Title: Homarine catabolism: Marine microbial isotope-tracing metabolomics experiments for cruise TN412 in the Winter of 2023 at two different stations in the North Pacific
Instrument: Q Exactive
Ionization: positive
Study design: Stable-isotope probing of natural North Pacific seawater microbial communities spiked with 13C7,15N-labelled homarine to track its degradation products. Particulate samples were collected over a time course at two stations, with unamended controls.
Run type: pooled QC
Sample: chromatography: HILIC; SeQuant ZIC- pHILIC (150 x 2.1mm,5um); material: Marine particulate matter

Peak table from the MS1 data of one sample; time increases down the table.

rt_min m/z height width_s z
5.03 163.098 4.6e4 6 -
5.06 215.068 7.2e4 50 -
5.06 108.081 3.4e4 8 -
5.07 112.051 4.4e4 14 -
5.09 85.052 1.6e5 10 -
5.09 111.805 6.1e4 59 -
5.09 392.288 4.1e4 67 -
5.09 251.160 4.0e4 26 -
5.09 122.097 3.5e4 20 -
5.09 283.123 3.4e4 26 -
5.10 563.143 5.6e4 12 -
5.10 104.107 4.4e4 21 -
5.10 141.114 4.1e4 48 -
5.10 518.085 3.6e4 25 -
5.12 256.264 2.4e5 264 -
5.12 154.053 8.9e4 15 -
5.12 216.060 4.6e4 19 -
5.12 290.086 3.7e4 32 -
5.12 362.023 3.7e4 83 -
5.14 137.065 1.6e5 6 -
5.14 127.033 9.4e4 31 -
5.14 67.042 3.7e4 43 -
5.15 269.101 2.8e5 25 -
5.15 241.004 5.1e4 40 -
5.17 105.045 3.7e4 7 -
5.18 91.030 8.3e4 27 -
5.18 276.108 4.8e4 11 -
5.20 209.102 9.1e4 23 -
5.20 112.421 4.5e4 12 -
5.21 149.082 3.3e4 9 -
5.23 112.175 5.1e4 5 -
5.23 146.064 4.5e4 18 -
5.23 125.038 3.2e4 6 -
5.24 226.129 5.0e4 22 -
5.26 258.170 8.6e4 26 -
5.26 138.056 6.0e4 20 -
5.26 431.100 4.3e4 26 -
5.27 96.045 7.4e4 9 -
5.27 119.036 6.4e4 16 -
5.27 152.047 3.8e4 21 -
